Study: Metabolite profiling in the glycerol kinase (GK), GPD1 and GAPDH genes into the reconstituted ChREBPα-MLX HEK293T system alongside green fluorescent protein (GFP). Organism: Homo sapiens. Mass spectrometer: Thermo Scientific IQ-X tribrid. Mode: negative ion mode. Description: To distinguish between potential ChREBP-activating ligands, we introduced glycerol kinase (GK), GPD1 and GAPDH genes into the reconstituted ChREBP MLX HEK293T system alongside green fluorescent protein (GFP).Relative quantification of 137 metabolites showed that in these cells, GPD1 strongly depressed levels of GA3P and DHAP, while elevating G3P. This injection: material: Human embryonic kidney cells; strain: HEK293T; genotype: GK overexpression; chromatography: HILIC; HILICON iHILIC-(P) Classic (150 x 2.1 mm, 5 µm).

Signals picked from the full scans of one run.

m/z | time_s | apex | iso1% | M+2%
238.025 | 388 | 4.3e4 | - | -
166.009 | 388 | 4.2e4 | - | -
202.072 | 388 | 4.2e4 | - | -
195.811 | 388 | 4.1e4 | - | -
123.056 | 388 | 4.1e4 | - | -
275.054 | 388 | 4.1e4 | - | -
199.805 | 388 | 4.0e4 | - | -
696.294 | 388 | 3.7e4 | - | -
192.033 | 388 | 3.6e4 | - | -
133.014 | 388 | 3.6e4 | - | -
171.066 | 388 | 3.6e4 | - | -
109.041 | 388 | 3.2e4 | - | -
184.061 | 388 | 3.1e4 | - | -
188.093 | 388 | 3.1e4 | - | -
229.072 | 388 | 3.1e4 | - | -
137.034 | 388 | 3.0e4 | - | -
113.036 | 388 | 3.0e4 | - | -
213.088 | 388 | 2.9e4 | - | -
265.032 | 388 | 2.8e4 | - | -
138.020 | 388 | 2.8e4 | - | -
285.120 | 388 | 2.7e4 | - | -
191.056 | 388 | 2.7e4 | - | -
200.056 | 388 | 2.5e4 | - | -
141.031 | 388 | 2.5e4 | - | -
100.004 | 388 | 2.5e4 | - | -
267.072 | 388 | 2.4e4 | - | -
315.131 | 388 | 2.4e4 | - | -
187.072 | 388 | 2.3e4 | - | -
185.093 | 388 | 2.3e4 | - | -
170.997 | 388 | 2.3e4 | - | -
199.054 | 388 | 2.3e4 | - | -
187.098 | 388 | 2.3e4 | - | -
383.122 | 388 | 2.2e4 | - | -
209.066 | 388 | 2.2e4 | - | -
145.025 | 388 | 2.2e4 | - | -
167.836 | 388 | 2.2e4 | - | -
359.091 | 388 | 2.1e4 | - | -
137.024 | 388 | 2.0e4 | - | -
233.103 | 388 | 1.9e4 | - | -
185.082 | 388 | 1.8e4 | - | -
359.157 | 388 | 1.7e4 | - | -
261.098 | 388 | 1.7e4 | - | -
157.062 | 390 | 1.9e5 | 6 | -
74.025 | 390 | 1.7e5 | - | -
187.109 | 390 | 1.6e5 | - | -
88.004 | 390 | 1.5e5 | - | -
134.895 | 390 | 1.4e5 | - | -
163.040 | 390 | 1.2e5 | - | -
285.045 | 390 | 9.2e4 | - | -
207.068 | 390 | 5.7e4 | - | -
85.004 | 390 | 5.4e4 | - | -
100.040 | 390 | 5.3e4 | - | -
120.012 | 390 | 5.3e4 | - | -
136.892 | 390 | 4.9e4 | - | -
99.009 | 390 | 4.7e4 | - | -
203.092 | 390 | 4.7e4 | - | -
189.077 | 390 | 4.6e4 | - | -
84.009 | 390 | 4.1e4 | - | -
93.034 | 390 | 4.0e4 | - | -
247.082 | 390 | 3.5e4 | - | -
119.050 | 390 | 3.5e4 | - | -
318.977 | 390 | 3.3e4 | - | -
304.061 | 390 | 2.9e4 | - | -
231.087 | 390 | 2.9e4 | - | -
115.004 | 390 | 2.8e4 | - | -
82.030 | 390 | 2.8e4 | - | -
219.087 | 390 | 2.7e4 | - | -
253.046 | 390 | 2.7e4 | - | -
289.069 | 390 | 2.7e4 | - | -
273.120 | 390 | 2.7e4 | - | -
125.036 | 390 | 2.6e4 | - | -
114.020 | 390 | 2.5e4 | - | -
206.050 | 390 | 2.3e4 | - | -
72.993 | 390 | 2.3e4 | - | -
141.980 | 390 | 2.2e4 | - | -
186.113 | 390 | 2.2e4 | - | -
342.130 | 390 | 2.0e4 | - | -
289.104 | 390 | 1.9e4 | - | -
230.104 | 390 | 1.8e4 | - | -
287.034 | 390 | 1.7e4 | - | -
135.895 | 390 | 1.5e4 | - | -
259.082 | 390 | 1.4e4 | - | -
355.105 | 391 | 2.1e5 | - | -
325.094 | 391 | 7.1e4 | - | -
197.808 | 391 | 6.1e4 | - | -
354.109 | 391 | 5.7e4 | - | -
191.067 | 391 | 5.1e4 | - | -
324.098 | 391 | 1.7e4 | - | -
341.172 | 393 | 9.4e4 | - | -
229.065 | 393 | 8.1e4 | 10 | -
362.145 | 393 | 6.1e4 | - | -
131.046 | 394 | 1.8e5 | - | -
164.071 | 394 | 1.3e5 | 14 | -
73.029 | 394 | 1.2e5 | - | -
114.902 | 394 | 1.2e5 | - | -
222.098 | 394 | 1.0e5 | - | -
71.014 | 394 | 9.0e4 | - | -
126.905 | 394 | 8.0e4 | - | -
89.028 | 394 | 7.7e4 | - | -
211.083 | 394 | 5.9e4 | - | -
80.965 | 394 | 5.6e4 | - | -
219.027 | 394 | 5.5e4 | - | -
103.040 | 394 | 5.3e4 | - | -
228.051 | 394 | 4.3e4 | - | -
96.977 | 394 | 4.2e4 | - | -
160.098 | 394 | 4.2e4 | - | -
203.103 | 394 | 3.9e4 | - | -
116.900 | 394 | 3.4e4 | - | -
148.044 | 394 | 3.2e4 | - | -
281.027 | 394 | 3.2e4 | - | -
123.902 | 394 | 2.8e4 | - | -
250.129 | 394 | 2.7e4 | - | -
151.061 | 394 | 2.6e4 | - | -
110.025 | 394 | 2.4e4 | - | -
159.030 | 394 | 2.2e4 | - | -
139.897 | 394 | 2.2e4 | - | -
845.865 | 394 | 2.0e4 | - | -
123.045 | 394 | 1.8e4 | - | -
91.040 | 394 | 1.7e4 | - | -
118.897 | 394 | 1.5e4 | - | -
249.055 | 394 | 1.4e4 | - | -
125.900 | 394 | 1.3e4 | - | -
124.040 | 394 | 1.3e4 | - | -
121.050 | 394 | 1.2e4 | - | -
398.099 | 396 | 7.4e4 | - | -
271.103 | 396 | 6.3e4 | 11 | -
163.061 | 396 | 5.4e4 | - | -
199.001 | 396 | 2.7e4 | - | -
166.975 | 396 | 2.7e4 | - | -
116.899 | 396 | 2.5e4 | - | -
273.983 | 396 | 1.4e4 | - | -
139.051 | 396 | 1.4e4 | - | -
250.093 | 397 | 1.6e5 | - | -
261.055 | 397 | 9.0e4 | - | -
159.066 | 397 | 7.5e4 | - | -
164.038 | 397 | 3.7e4 | - | -
95.061 | 397 | 2.7e4 | - | -
217.064 | 397 | 2.4e4 | - | -
206.103 | 397 | 1.9e4 | - | -
218.078 | 397 | 1.7e4 | - | -
290.088 | 399 | 1.9e5 | 13 | -
470.168 | 399 | 4.4e4 | - | -
236.077 | 399 | 3.6e4 | - | -
181.061 | 399 | 3.1e4 | - | -
127.040 | 399 | 2.8e4 | - | -
172.061 | 399 | 2.5e4 | - | -
369.084 | 399 | 2.2e4 | - | -
366.121 | 399 | 2.1e4 | - | -
236.114 | 399 | 1.8e4 | - | -
655.160 | 399 | 1.5e4 | - | -
98.061 | 399 | 1.5e4 | - | -
77.026 | 399 | 1.3e4 | - | -
216.051 | 400 | 1.3e5 | - | -
617.204 | 400 | 1.1e5 | - | -
498.163 | 400 | 9.2e4 | 20 | -
170.046 | 400 | 6.2e4 | - | -
354.109 | 400 | 6.1e4 | - | -
445.157 | 400 | 5.2e4 | - | -
143.071 | 400 | 4.5e4 | - | -
144.103 | 400 | 3.6e4 | - | -
156.066 | 400 | 3.1e4 | - | -
233.066 | 400 | 2.3e4 | - | -
497.167 | 400 | 2.3e4 | - | -
279.089 | 400 | 2.0e4 | - | -
189.040 | 400 | 1.9e4 | - | -
346.055 | 400 | 1.7e4 | - | -
395.136 | 400 | 1.5e4 | - | -
175.025 | 400 | 1.4e4 | - | -
320.092 | 402 | 2.0e5 | 11 | -
140.072 | 402 | 2.0e5 | 8 | -
281.027 | 402 | 4.2e4 | - | -
202.083 | 402 | 4.0e4 | - | -
201.040 | 402 | 3.8e4 | - | -
325.094 | 402 | 3.2e4 | - | -
279.011 | 402 | 3.0e4 | - | -
251.070 | 402 | 2.2e4 | - | -
279.048 | 402 | 1.8e4 | - | -
259.059 | 402 | 1.5e4 | - | -
302.081 | 402 | 1.3e4 | - | -
413.147 | 402 | 1.3e4 | - | -
321.049 | 403 | 1.2e5 | 12 | -
230.013 | 403 | 9.9e4 | - | -
253.093 | 403 | 7.6e4 | - | -
369.098 | 403 | 4.8e4 | - | -
127.051 | 403 | 2.6e4 | - | -
399.131 | 403 | 2.5e4 | - | -
417.108 | 403 | 2.2e4 | - | -
160.949 | 403 | 1.4e4 | - | -
360.087 | 403 | 1.3e4 | - | -
161.057 | 405 | 1.4e5 | - | -
174.023 | 405 | 1.2e5 | - | -
140.035 | 405 | 8.1e4 | - | -
116.959 | 405 | 6.6e4 | - | -
289.069 | 405 | 3.9e4 | - | -
140.996 | 405 | 3.3e4 | - | -
248.023 | 405 | 3.2e4 | - | -
217.083 | 405 | 2.6e4 | - | -
199.072 | 405 | 2.2e4 | - | -
358.125 | 405 | 1.9e4 | - | -
472.130 | 405 | 1.9e4 | - | -
